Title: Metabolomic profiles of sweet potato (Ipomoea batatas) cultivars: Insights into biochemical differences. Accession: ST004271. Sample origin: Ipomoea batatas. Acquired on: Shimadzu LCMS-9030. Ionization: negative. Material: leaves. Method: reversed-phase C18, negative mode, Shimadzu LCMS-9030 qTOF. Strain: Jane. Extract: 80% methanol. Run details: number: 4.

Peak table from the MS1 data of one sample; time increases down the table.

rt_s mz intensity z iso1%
387 722.6043 1.4e3 - -
387 723.1626 1.1e3 - -
388 721.6250 1.3e3 - -
388 405.2768 1.3e3 - -
388 721.6946 1.9e3 - -
388 266.1515 1.7e3 - -
388 722.4925 2.3e3 - -
388 561.8745 1.9e3 - -
388 527.4115 1.2e3 - -
389 560.6674 2.2e3 - -
389 563.2427 1.5e3 - -
389 561.6231 1.3e3 - -
389 780.4697 1.3e3 - -
389 560.3948 1.7e3 - -
389 550.3942 1.3e3 - -
389 563.2627 1.3e3 - -
389 557.4335 1.1e3 - -
389 560.5293 3.7e3 3 99
389 515.3140 3.0e3 - -
389 561.2263 2.0e3 - -
389 562.5003 1.5e3 - -
389 561.7803 1.4e3 3 96
390 559.6934 4.5e3 3 134
390 561.0050 4.2e3 - -
390 277.1504 2.6e3 - -
390 560.0046 4.0e3 2 93
390 560.2479 3.9e3 3 92
390 561.1065 3.4e3 1 39
390 603.3394 2.8e3 - -
390 551.4060 2.4e3 - -
390 561.9239 1.9e3 - -
390 497.2530 1.6e3 1 30
390 625.2992 1.5e3 - -
390 562.5842 1.1e3 3 123
390 559.0035 1.1e3 - -
390 561.0692 3.6e3 3 67
390 560.6419 3.2e3 2 78
390 560.2244 4.2e3 3 86
390 560.7228 3.6e3 - -
390 560.4223 3.1e3 3 110
390 559.7242 2.9e3 3 151
390 561.5179 2.0e3 - -
390 562.0678 1.9e3 3 61
390 253.0929 1.7e3 - -
390 561.8742 1.4e3 - -
390 557.0532 1.3e3 - -
390 779.4657 2.6e3 - -
390 559.7598 2.3e3 - -
390 561.5826 2.0e3 - -
390 549.5218 1.3e3 - -
390 556.9151 1.2e3 - -
391 560.8931 4.1e3 1 56
391 560.6127 3.1e3 3 122
391 561.4830 2.9e3 3 54
391 562.0371 2.3e3 2 72
391 577.3075 2.2e3 - -
391 561.9760 2.2e3 - -
391 561.9471 2.0e3 - -
391 561.5511 1.9e3 - -
391 596.2309 1.7e3 1 48
391 561.6062 1.1e3 - -
391 610.3091 4.5e3 - -
391 561.0357 3.8e3 - -
391 557.1221 1.1e3 - -
391 561.4288 3.8e3 - -
391 615.2357 3.3e3 - -
391 550.4193 2.7e3 - -
391 562.9507 1.6e3 1 43
391 563.0136 1.1e3 - -
391 721.5110 3.0e3 - -
392 551.0238 1.3e3 - -
392 643.2640 1.1e3 - -
392 560.1119 4.5e3 - -
392 561.4518 4.3e3 - -
392 562.0074 2.5e3 - -
392 561.1996 1.4e3 - -
392 562.9839 1.3e3 - -
392 560.9772 3.7e3 - -
392 561.8457 1.9e3 - -
392 554.2884 1.5e3 - -
392 612.2290 1.1e3 - -
393 604.3433 1.1e3 - -
393 737.2252 1.6e3 1 74
393 721.5485 1.1e3 - -
393 513.4286 1.1e3 - -
393 556.9951 1.3e3 - -
393 561.6306 1.2e3 1 47
393 687.2326 4.5e3 1 54
393 781.3371 1.2e3 - -
393 550.4062 1.7e3 - -
393 559.1535 1.3e3 - -
394 634.2465 2.1e3 - -
394 559.7441 1.8e3 - -
394 561.2250 1.3e3 - -
394 364.2499 3.5e3 1 31
394 560.0841 3.1e3 - -
394 775.3535 4.2e3 1 43
394 726.3910 3.0e3 - -
394 721.5193 2.3e3 - -
394 773.1792 2.2e3 1 57
394 811.3320 1.7e3 - -
394 779.3037 1.5e3 1 43
394 773.3752 1.7e3 1 42
394 723.9799 1.2e3 - -
395 539.2546 1.4e3 - -
395 679.3827 1.8e3 - -
395 723.6592 1.6e3 2 48
395 797.3153 1.3e3 - -
395 560.1256 1.3e3 - -
395 810.3308 4.2e3 - -
395 535.3136 2.8e3 1 41
395 559.5602 2.7e3 - -
395 297.2437 2.0e3 - -
395 724.5657 1.9e3 - -
395 559.6431 1.8e3 - -
395 559.5859 1.7e3 - -
395 724.5281 1.9e3 - -
395 648.2630 1.5e3 1 38
395 724.2176 1.4e3 - -
395 723.7055 1.1e3 - -
395 540.2366 1.1e3 - -
396 519.2570 4.0e3 - -
396 724.5051 1.7e3 - -
396 437.2314 1.2e3 - -
396 630.3041 1.7e3 - -
396 527.2546 1.4e3 - -
397 723.5305 2.9e3 - -
397 559.8669 2.6e3 - -
397 561.2565 2.2e3 - -
397 117.9280 1.3e3 - -
397 549.4366 3.3e3 - -
397 560.1124 3.6e3 - -
397 555.2574 1.4e3 - -
397 559.6205 3.2e3 3 126
397 627.3018 1.8e3 1 46
397 632.2465 1.7e3 - -
398 549.4254 4.3e3 - -
398 559.9708 2.7e3 - -
398 561.4287 2.5e3 - -
398 560.0040 2.3e3 - -
398 277.1533 2.0e3 - -
398 560.2613 1.2e3 - -
398 560.0319 4.0e3 - -
398 429.2056 1.8e3 - -
398 561.1998 1.6e3 - -
398 549.4372 3.4e3 - -
398 249.1495 1.6e3 - -
398 513.4315 1.1e3 - -
398 130.9438 4.4e3 - -
398 559.8994 2.6e3 - -
399 559.5836 3.6e3 - -
399 564.3295 1.5e3 - -
399 631.2442 3.6e3 - -
399 559.6618 3.2e3 - -
399 811.4688 1.1e3 - -
399 577.3857 1.5e3 - -
399 556.8554 1.1e3 - -
399 560.0226 1.6e3 - -
400 578.0154 1.5e3 - -
400 577.9746 2.0e3 - -
400 577.5238 1.8e3 - -
400 559.9167 1.4e3 - -
400 560.5788 1.7e3 - -
400 559.2495 1.3e3 - -
401 560.2644 1.5e3 - -
401 578.0970 1.9e3 - -
401 559.6259 1.5e3 2 74
401 714.2476 1.1e3 - -
401 503.2421 1.9e3 1 32
401 593.3920 1.9e3 - -
401 594.1381 1.2e3 - -
401 594.5281 1.2e3 - -
401 560.0054 1.9e3 - -
401 594.0418 1.5e3 - -
401 559.6526 1.3e3 - -
402 560.4598 3.6e3 - -
402 577.7763 3.4e3 - -
402 635.2289 2.0e3 - -
402 134.8943 3.1e3 - -
402 579.9414 3.0e3 - -
402 579.8353 2.3e3 - -
402 579.3585 2.2e3 - -
402 580.0310 2.1e3 - -
402 579.7053 1.4e3 - -
402 593.9174 1.3e3 - -
402 594.9886 2.0e3 - -
402 579.7986 1.5e3 - -
402 729.2481 1.4e3 - -
403 559.4582 4.5e3 - -
403 577.8649 4.3e3 - -
403 579.5753 2.1e3 - -
403 593.5500 1.3e3 - -
403 577.5149 3.9e3 - -
403 662.2647 2.8e3 - -
403 293.2124 1.9e3 - -
403 580.1676 1.4e3 - -
403 579.3910 4.2e3 1 59
403 579.5427 2.4e3 - -
403 136.8915 1.4e3 - -
403 577.6072 2.9e3 - -
